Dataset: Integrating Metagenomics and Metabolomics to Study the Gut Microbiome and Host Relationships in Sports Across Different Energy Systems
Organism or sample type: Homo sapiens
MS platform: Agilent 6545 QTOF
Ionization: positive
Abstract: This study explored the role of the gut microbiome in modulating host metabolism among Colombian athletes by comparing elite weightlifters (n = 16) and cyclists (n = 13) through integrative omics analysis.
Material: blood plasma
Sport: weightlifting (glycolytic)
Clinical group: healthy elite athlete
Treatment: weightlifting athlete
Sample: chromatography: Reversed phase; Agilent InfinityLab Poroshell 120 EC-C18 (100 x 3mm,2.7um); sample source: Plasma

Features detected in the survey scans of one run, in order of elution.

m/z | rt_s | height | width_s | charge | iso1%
84.937 | 8 | 1.1e3 | 5 | - | -
72.946 | 25 | 2.6e3 | 10 | - | -
99.958 | 26 | 1.8e3 | 10 | - | -
118.943 | 27 | 2.2e3 | 5 | - | -
110.071 | 33 | 6.7e3 | 7 | - | -
798.999 | 36 | 7.4e3 | 4 | - | -
140.068 | 36 | 7.0e3 | 3 | - | -
191.040 | 36 | 6.5e3 | 4 | - | -
436.955 | 36 | 6.4e3 | 4 | - | -
414.972 | 36 | 5.7e3 | 4 | - | -
203.052 | 37 | 5.8e3 | 3 | - | -
175.119 | 37 | 3.3e3 | 4 | - | -
421.921 | 37 | 1.6e3 | 5 | - | -
960.200 | 38 | 7.0e3 | 3 | - | -
975.169 | 38 | 6.4e3 | 3 | - | -
146.117 | 38 | 4.1e3 | 3 | - | -
130.050 | 38 | 3.0e3 | 17 | - | -
271.090 | 38 | 2.7e3 | 3 | - | -
225.084 | 38 | 2.0e3 | 6 | - | -
211.070 | 38 | 1.9e3 | 4 | - | -
120.102 | 38 | 1.9e3 | 4 | - | -
169.035 | 39 | 7.0e3 | 3 | - | -
974.153 | 39 | 5.7e3 | 4 | - | -
990.127 | 39 | 4.5e3 | 5 | - | -
85.028 | 39 | 4.0e3 | 4 | - | -
129.066 | 39 | 3.8e3 | 8 | - | -
241.155 | 39 | 2.8e3 | 3 | - | -
137.045 | 39 | 2.6e3 | 3 | - | -
135.044 | 39 | 2.5e3 | 4 | - | -
70.065 | 39 | 1.7e3 | 7 | - | -
152.009 | 39 | 1.1e3 | 4 | - | -
119.049 | 40 | 6.3e3 | 4 | - | -
133.091 | 40 | 5.9e3 | 7 | - | -
585.188 | 40 | 4.3e3 | 3 | - | -
607.163 | 40 | 4.0e3 | 8 | 1 | 43
100.039 | 40 | 2.6e3 | 9 | - | -
143.082 | 40 | 2.6e3 | 16 | - | -
158.045 | 40 | 2.6e3 | 7 | - | -
115.078 | 40 | 2.5e3 | 8 | - | -
162.136 | 40 | 2.4e3 | 6 | - | -
877.279 | 40 | 2.4e3 | 3 | - | -
162.089 | 40 | 2.1e3 | 9 | - | -
77.038 | 40 | 1.6e3 | 4 | - | -
939.193 | 40 | 1.6e3 | 6 | 1 | 46
1006.098 | 40 | 1.6e3 | 8 | 1 | 35
631.127 | 40 | 1.5e3 | 3 | - | -
115.088 | 40 | 1.3e3 | 10 | - | -
660.082 | 41 | 7.1e3 | 6 | - | -
142.050 | 41 | 4.7e3 | 9 | - | -
647.104 | 41 | 3.2e3 | 3 | - | -
115.069 | 41 | 2.7e3 | 8 | - | -
923.218 | 41 | 2.5e3 | 5 | - | -
287.055 | 41 | 1.7e3 | 9 | - | -
900.254 | 41 | 1.3e3 | 6 | - | -
950.177 | 41 | 1.3e3 | 5 | - | -
634.105 | 41 | 1.2e3 | 5 | - | -
609.148 | 42 | 5.7e3 | 8 | 1 | 19
928.195 | 42 | 5.1e3 | 8 | 1 | 36
189.087 | 42 | 3.3e3 | 25 | 1 | 19
872.185 | 42 | 2.6e3 | 9 | - | -
636.104 | 42 | 2.5e3 | 9 | - | -
383.964 | 42 | 2.0e3 | 12 | - | -
86.070 | 43 | 5.7e3 | 11 | - | -
983.102 | 43 | 4.1e3 | 13 | - | -
146.045 | 43 | 3.5e3 | 10 | - | -
111.055 | 43 | 2.0e3 | 16 | - | -
580.094 | 43 | 1.4e3 | 10 | - | -
187.072 | 44 | 8.0e3 | 17 | - | -
271.051 | 44 | 1.5e3 | 7 | - | -
231.056 | 44 | 1.5e3 | 27 | - | -
235.093 | 45 | 7.5e3 | 14 | 1 | 16
97.076 | 45 | 2.6e3 | 13 | - | -
691.013 | 45 | 2.5e3 | 41 | - | -
342.015 | 45 | 1.7e3 | 18 | 1 | 32
82.945 | 45 | 1.7e3 | 24 | - | -
289.061 | 45 | 1.4e3 | 17 | - | -
984.107 | 46 | 3.1e3 | 17 | 1 | 45
349.018 | 46 | 2.3e3 | 22 | - | -
662.060 | 46 | 1.6e3 | 36 | - | -
235.108 | 46 | 1.2e3 | 11 | - | -
98.984 | 47 | 3.7e3 | 17 | - | -
284.080 | 47 | 1.6e3 | 5 | - | -
199.017 | 47 | 1.4e3 | 7 | - | -
133.008 | 48 | 7.4e3 | 4 | - | -
144.102 | 48 | 6.6e3 | 5 | - | -
142.087 | 48 | 5.7e3 | 5 | - | -
224.128 | 48 | 5.6e3 | 9 | - | -
230.158 | 48 | 3.5e3 | 4 | - | -
111.008 | 48 | 2.9e3 | 4 | - | -
141.066 | 48 | 2.9e3 | 23 | - | -
258.030 | 48 | 1.7e3 | 12 | - | -
367.992 | 48 | 1.6e3 | 14 | - | -
171.022 | 48 | 1.6e3 | 17 | - | -
347.036 | 48 | 1.6e3 | 11 | - | -
262.129 | 48 | 1.4e3 | 6 | - | -
142.992 | 48 | 1.3e3 | 5 | - | -
241.155 | 49 | 6.2e3 | 11 | 1 | 13
137.059 | 49 | 5.2e3 | 5 | - | -
174.076 | 49 | 4.3e3 | 4 | - | -
307.114 | 49 | 3.6e3 | 5 | - | -
174.008 | 49 | 2.4e3 | 15 | - | -
229.998 | 49 | 1.8e3 | 20 | - | -
324.002 | 49 | 1.5e3 | 17 | - | -
350.017 | 49 | 1.3e3 | 19 | - | -
114.971 | 49 | 1.3e3 | 6 | - | -
527.083 | 50 | 7.1e3 | 4 | - | -
109.065 | 50 | 7.0e3 | 4 | - | -
108.081 | 50 | 5.1e3 | 4 | - | -
329.095 | 50 | 5.0e3 | 4 | - | -
819.174 | 50 | 4.2e3 | 4 | - | -
96.052 | 50 | 3.5e3 | 4 | - | -
91.054 | 50 | 3.4e3 | 4 | - | -
348.019 | 50 | 2.3e3 | 20 | - | -
137.102 | 50 | 1.6e3 | 4 | - | -
111.091 | 50 | 1.5e3 | 20 | - | -
90.903 | 50 | 1.2e3 | 9 | - | -
217.082 | 50 | 1.2e3 | 5 | - | -
112.100 | 51 | 5.7e3 | 34 | - | -
692.019 | 51 | 3.5e3 | 42 | - | -
318.058 | 51 | 2.0e3 | 36 | - | -
316.117 | 51 | 1.2e3 | 22 | - | -
694.021 | 51 | 1.2e3 | 25 | 1 | 53
345.021 | 51 | 1.2e3 | 26 | - | -
243.006 | 52 | 4.3e3 | 28 | - | -
154.049 | 54 | 6.6e3 | 7 | 1 | 14
108.044 | 54 | 6.6e3 | 4 | - | -
113.107 | 54 | 1.6e3 | 30 | - | -
130.073 | 54 | 1.6e3 | 16 | - | -
660.076 | 54 | 1.5e3 | 12 | - | -
136.051 | 54 | 1.4e3 | 6 | - | -
118.943 | 54 | 1.4e3 | 4 | - | -
1037.019 | 54 | 1.2e3 | 38 | - | -
276.144 | 55 | 3.6e3 | 6 | 1 | 25
86.096 | 56 | 2.6e3 | 8 | - | -
300.024 | 56 | 2.0e3 | 16 | - | -
769.194 | 56 | 1.7e3 | 8 | 1 | 33
170.914 | 56 | 1.4e3 | 32 | - | -
344.014 | 56 | 1.4e3 | 14 | - | -
822.104 | 56 | 1.3e3 | 7 | - | -
477.104 | 57 | 8.5e3 | 5 | 1 | 22
317.116 | 57 | 1.8e3 | 5 | - | -
448.150 | 57 | 1.7e3 | 5 | - | -
693.022 | 57 | 1.7e3 | 36 | - | -
122.024 | 57 | 1.4e3 | 9 | - | -
158.963 | 59 | 1.2e3 | 44 | - | -
144.102 | 60 | 2.0e3 | 5 | - | -
159.065 | 60 | 1.6e3 | 6 | - | -
85.029 | 60 | 1.4e3 | 7 | - | -
262.165 | 62 | 5.8e3 | 7 | - | -
135.006 | 62 | 1.2e3 | 5 | - | -
166.072 | 63 | 3.2e3 | 6 | - | -
161.078 | 63 | 2.8e3 | 10 | - | -
647.021 | 63 | 1.3e3 | 27 | - | -
110.060 | 64 | 4.8e3 | 6 | - | -
118.097 | 64 | 1.1e3 | 8 | - | -
157.006 | 65 | 2.2e3 | 10 | - | -
99.092 | 65 | 2.2e3 | 17 | - | -
115.979 | 65 | 1.7e3 | 7 | - | -
73.938 | 65 | 1.2e3 | 22 | - | -
152.095 | 66 | 1.3e3 | 9 | - | -
99.959 | 67 | 1.5e3 | 36 | - | -
75.946 | 68 | 2.3e3 | 8 | - | -
100.957 | 69 | 1.3e3 | 4 | - | -
236.096 | 69 | 1.1e3 | 7 | - | -
151.061 | 71 | 3.8e3 | 7 | - | -
110.035 | 71 | 2.2e3 | 5 | - | -
140.951 | 71 | 1.2e3 | 16 | - | -
121.073 | 72 | 1.1e3 | 16 | - | -
132.088 | 74 | 8.2e3 | 32 | - | -
136.047 | 74 | 1.1e3 | 17 | - | -
140.016 | 76 | 1.5e3 | 7 | - | -
240.102 | 79 | 1.6e3 | 6 | - | -
102.947 | 79 | 1.2e3 | 9 | - | -
146.060 | 80 | 4.3e3 | 7 | - | -
120.045 | 80 | 2.2e3 | 7 | - | -
174.055 | 80 | 1.7e3 | 6 | - | -
192.066 | 80 | 1.2e3 | 6 | - | -
136.076 | 81 | 2.9e3 | 8 | - | -
117.058 | 81 | 2.4e3 | 8 | - | -
209.093 | 81 | 1.4e3 | 6 | - | -
121.105 | 82 | 5.5e3 | 7 | - | -
511.089 | 82 | 3.6e3 | 6 | 1 | 27
112.051 | 82 | 2.3e3 | 10 | - | -
105.070 | 83 | 5.2e3 | 6 | 1 | 12
121.065 | 83 | 4.4e3 | 6 | - | -
104.070 | 83 | 3.1e3 | 9 | - | -
79.055 | 83 | 2.7e3 | 6 | - | -
104.077 | 83 | 2.3e3 | 7 | - | -
104.086 | 83 | 1.4e3 | 5 | - | -
102.066 | 83 | 1.2e3 | 21 | - | -
149.059 | 84 | 2.1e3 | 6 | - | -
385.085 | 84 | 1.6e3 | 4 | - | -
152.071 | 84 | 1.5e3 | 9 | - | -
51.024 | 84 | 1.3e3 | 6 | - | -
132.077 | 86 | 5.5e3 | 26 | - | -
118.097 | 86 | 1.5e3 | 18 | - | -
120.102 | 89 | 2.7e3 | 4 | - | -
165.055 | 90 | 1.7e3 | 7 | - | -
182.081 | 92 | 2.4e3 | 9 | - | -
93.984 | 93 | 2.4e3 | 12 | - | -
